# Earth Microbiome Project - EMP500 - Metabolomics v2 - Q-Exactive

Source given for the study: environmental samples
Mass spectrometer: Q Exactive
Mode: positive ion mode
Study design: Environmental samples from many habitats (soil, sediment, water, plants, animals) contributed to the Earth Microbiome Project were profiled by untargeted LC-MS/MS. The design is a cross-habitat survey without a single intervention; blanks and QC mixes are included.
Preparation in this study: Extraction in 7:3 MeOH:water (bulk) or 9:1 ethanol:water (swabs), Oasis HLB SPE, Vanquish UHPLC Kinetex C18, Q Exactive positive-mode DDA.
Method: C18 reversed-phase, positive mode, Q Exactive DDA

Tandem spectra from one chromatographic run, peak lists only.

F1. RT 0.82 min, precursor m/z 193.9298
{58.0656, 283 | 59.9899, 23 | 107.0491, 38 | 135.0439, 999 | 170.9143, 95 | 188.9242, 367 | 193.9298, 223}

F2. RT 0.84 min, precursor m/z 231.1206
{65.9987, 68 | 86.0964, 273 | 97.0647, 248 | 146.1173, 69 | 231.1201, 999}

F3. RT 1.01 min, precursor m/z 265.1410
{54.9864, 55 | 67.0630, 55 | 83.0208, 56 | 93.1103, 55 | 265.1406, 999}

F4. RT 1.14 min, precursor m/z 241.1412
{58.9954, 103 | 92.0615, 64 | 181.9006, 73 | 241.1406, 999}

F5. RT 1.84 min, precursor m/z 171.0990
{72.0446, 70 | 83.0856, 47 | 89.0709, 128 | 97.0080, 45 | 107.0852, 49 | 111.0439, 116 | 130.9558, 44 | 139.0384, 82 | 148.9767, 95 | 153.0907, 67 | 171.0995, 999}

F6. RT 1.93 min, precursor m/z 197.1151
{93.0701, 70 | 95.0493, 53 | 109.0648, 121 | 133.0284, 156 | 133.1021, 64 | 137.0596, 185 | 137.0961, 79 | 145.0225, 60 | 151.1119, 55 | 159.0198, 68 | 165.0388, 67 | 165.0550, 95 | 168.0249, 66 | 174.0440, 195 | 176.0389, 66 | 179.1066, 118 | 182.0575, 179 | 183.0503, 59 | 197.1150, 999}

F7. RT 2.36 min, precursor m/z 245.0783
{58.0365, 27 | 60.0560, 44 | 81.0700, 35 | 83.9851, 29 | 84.9596, 51 | 86.0964, 998 | 132.1023, 36 | 163.0808, 34 | 167.1074, 52 | 230.0555, 36 | 245.0784, 999}

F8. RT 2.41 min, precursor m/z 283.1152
{265.1408, 586 | 283.1153, 999}

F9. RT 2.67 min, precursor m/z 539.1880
{114.1029, 27 | 175.0364, 451 | 181.0493, 95 | 198.0214, 280 | 294.0256, 27 | 467.1014, 25 | 539.1879, 999}

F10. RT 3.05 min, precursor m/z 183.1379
{67.0545, 131 | 71.0494, 549 | 81.0700, 320 | 89.0597, 198 | 93.0699, 187 | 95.0491, 879 | 95.0854, 947 | 97.0648, 259 | 99.0439, 689 | 107.0855, 131 | 109.0648, 134 | 109.1012, 104 | 119.0853, 123 | 121.1012, 133 | 123.0440, 622 | 123.0803, 414 | 123.1167, 999 | 125.0596, 431 | 125.0959, 341 | 127.0753, 164 | 137.0961, 279 | 140.0465, 169 | 141.1272, 358 | 147.0800, 105 | 155.0701, 216 | 155.1060, 122 | 165.0909, 307 | 165.1271, 143}

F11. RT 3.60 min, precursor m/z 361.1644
{95.0488, 94 | 95.0856, 121 | 99.0435, 97 | 107.0491, 121 | 107.0855, 126 | 109.0649, 111 | 119.0854, 119 | 123.0802, 146 | 125.0959, 90 | 131.0856, 123 | 135.0803, 127 | 137.0600, 107 | 137.0963, 94 | 147.0805, 95 | 151.0752, 150 | 161.0964, 93 | 167.0701, 999 | 179.0704, 137 | 180.0777, 150 | 181.0492, 163 | 181.0853, 329 | 189.0909, 278 | 189.1261, 109 | 207.0651, 98 | 224.2020, 97 | 233.1549, 93 | 315.1219, 114 | 361.1616, 970}

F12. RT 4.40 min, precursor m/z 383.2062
{55.0548, 297 | 60.0560, 156 | 67.0546, 251 | 69.0702, 192 | 79.0545, 192 | 81.0701, 173 | 83.0856, 932 | 93.0700, 235 | 95.0855, 288 | 97.1012, 630 | 99.0441, 115 | 107.0855, 249 | 109.1011, 172 | 111.0805, 575 | 123.0806, 180 | 125.0961, 822 | 139.0754, 285 | 157.0861, 305 | 171.1015, 175 | 173.1483, 115 | 175.0965, 739 | 181.0496, 119 | 189.1122, 773 | 213.1115, 311 | 227.1282, 360 | 231.1233, 198 | 245.1391, 255 | 383.2022, 999}

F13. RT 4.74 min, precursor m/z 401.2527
{55.0547, 501 | 67.0545, 228 | 69.0337, 103 | 69.0701, 439 | 79.0544, 316 | 81.0700, 470 | 83.0492, 131 | 83.0856, 438 | 93.0699, 354 | 95.0857, 161 | 97.0648, 145 | 97.1011, 999 | 107.0854, 283 | 109.1010, 87 | 111.0804, 89 | 111.1169, 93 | 121.1012, 527 | 125.0960, 785 | 139.1117, 934 | 143.1066, 115 | 149.0961, 100 | 185.1164, 98 | 189.1119, 283 | 199.1322, 86 | 203.1275, 667 | 241.1433, 115 | 383.2436, 94 | 401.2566, 559}

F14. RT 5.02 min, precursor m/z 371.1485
{55.0547, 225 | 67.0546, 390 | 79.0545, 175 | 81.0700, 342 | 83.0856, 187 | 91.0541, 149 | 93.0699, 144 | 95.0854, 237 | 97.1011, 363 | 107.0854, 184 | 109.1012, 585 | 121.0648, 165 | 125.0959, 334 | 129.0694, 294 | 131.0488, 207 | 137.0594, 314 | 149.0598, 421 | 157.0645, 470 | 163.0751, 238 | 167.0700, 606 | 177.0544, 999 | 181.0493, 385 | 189.0908, 571 | 217.0848, 249 | 261.0914, 150 | 277.0859, 161 | 321.1121, 215 | 371.1458, 746}

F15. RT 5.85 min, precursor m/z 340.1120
{60.0560, 15 | 81.0698, 17 | 95.0853, 34 | 105.0333, 26 | 109.1011, 21 | 149.0600, 34 | 152.8092, 19 | 247.9443, 17 | 298.2747, 23 | 340.1129, 999}

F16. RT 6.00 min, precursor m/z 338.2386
{67.0545, 15 | 69.0700, 12 | 81.0701, 17 | 83.0852, 12 | 98.0520, 12 | 99.0438, 20 | 150.0637, 20 | 153.8145, 14 | 159.9595, 13 | 159.9883, 13 | 196.1022, 17 | 320.2294, 40 | 338.2385, 999}

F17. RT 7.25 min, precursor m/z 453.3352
{57.0704, 469 | 71.0858, 517 | 81.0700, 387 | 89.0596, 622 | 95.0855, 999 | 103.0390, 526 | 107.0856, 595 | 109.1012, 774 | 119.0857, 392 | 121.1012, 560 | 123.1170, 369 | 133.0858, 302 | 133.1010, 416 | 135.1166, 455 | 147.1168, 466 | 149.1323, 328 | 161.1327, 335 | 171.1166, 622 | 185.1326, 718 | 187.1482, 434 | 189.1270, 514 | 189.1636, 449 | 191.1794, 585 | 201.1634, 335 | 203.1795, 813 | 205.1952, 401 | 217.1949, 638 | 393.3155, 335}

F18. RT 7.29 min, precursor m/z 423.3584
{57.0703, 22 | 134.9840, 30 | 152.9946, 185 | 162.9790, 202 | 180.9895, 999 | 198.9999, 56 | 237.0521, 106 | 293.1144, 24 | 311.1253, 32}

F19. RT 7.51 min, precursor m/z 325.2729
{55.0547, 46 | 57.0703, 81 | 62.0604, 27 | 67.0545, 98 | 69.0702, 96 | 71.0858, 67 | 81.0700, 205 | 83.0857, 71 | 85.0649, 24 | 93.0698, 68 | 95.0855, 194 | 97.0649, 41 | 97.1012, 32 | 105.9519, 26 | 107.0858, 53 | 109.1012, 119 | 121.1014, 46 | 123.1169, 51 | 135.1174, 45 | 137.1326, 40 | 141.1266, 34 | 149.1327, 33 | 175.1480, 34 | 200.2307, 26 | 216.0892, 28 | 275.9912, 27 | 307.2637, 113 | 325.2714, 999}

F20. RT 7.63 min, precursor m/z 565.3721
{132.9570, 65 | 206.1445, 68 | 211.0942, 125 | 247.0397, 66 | 267.1207, 114 | 273.7781, 67 | 291.0678, 62 | 318.1324, 66 | 321.2347, 74 | 336.7467, 67 | 448.2101, 68 | 565.3674, 999}

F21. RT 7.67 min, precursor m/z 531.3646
{125.9586, 70 | 233.1149, 999 | 259.2691, 70 | 319.2233, 162 | 321.2401, 446 | 531.3708, 858}

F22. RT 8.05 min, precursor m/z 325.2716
{69.0701, 75 | 81.0701, 165 | 93.0700, 91 | 95.0857, 181 | 97.1009, 76 | 107.0853, 77 | 109.1014, 142 | 121.1005, 77 | 123.1176, 69 | 184.8826, 61 | 240.9280, 77 | 325.2710, 999}

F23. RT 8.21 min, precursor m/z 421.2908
{57.0704, 88 | 67.9216, 50 | 71.0858, 67 | 81.0700, 65 | 85.1017, 70 | 89.0598, 128 | 95.0854, 122 | 168.9784, 67 | 215.7765, 51 | 361.2893, 73 | 416.2964, 58 | 421.2894, 999}

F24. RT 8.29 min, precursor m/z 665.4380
{81.0702, 69 | 211.0940, 129 | 219.0600, 56 | 385.3502, 56 | 477.3312, 131 | 665.4382, 999}

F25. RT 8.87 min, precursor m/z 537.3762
{77.1056, 52 | 193.8986, 64 | 281.2944, 264 | 282.2789, 999 | 299.3064, 164 | 364.9935, 59 | 455.0996, 56 | 458.7583, 62 | 537.3755, 465}

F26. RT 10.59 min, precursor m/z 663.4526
{57.0704, 381 | 69.0660, 59 | 170.1277, 63 | 251.0465, 75 | 308.1664, 67 | 327.0783, 333 | 383.1396, 469 | 398.9182, 68 | 439.2037, 679 | 454.3594, 71 | 495.2661, 999 | 514.9727, 70 | 551.3303, 421}

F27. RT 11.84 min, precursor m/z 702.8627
{90.9766, 423 | 158.9639, 530 | 226.9513, 999 | 294.9388, 49 | 362.9258, 130}

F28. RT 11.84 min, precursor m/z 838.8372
{90.9765, 356 | 158.9640, 542 | 226.9514, 999 | 294.9386, 29 | 308.7793, 25 | 362.9271, 205 | 430.9123, 133 | 563.7093, 30 | 624.0980, 28 | 749.3309, 27}

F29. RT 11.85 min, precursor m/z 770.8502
{62.0350, 27 | 90.9765, 547 | 158.9639, 550 | 172.2216, 32 | 226.9513, 999 | 261.3126, 36 | 294.9380, 44 | 362.9277, 193 | 430.9153, 52}

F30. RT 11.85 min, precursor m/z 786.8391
{63.9420, 64 | 64.9777, 397 | 90.9769, 88 | 91.8701, 68 | 174.9529, 999 | 200.9518, 364 | 242.9421, 105 | 297.8826, 69 | 310.9275, 308 | 329.7012, 77 | 378.9161, 270 | 469.2560, 71 | 594.9113, 71}
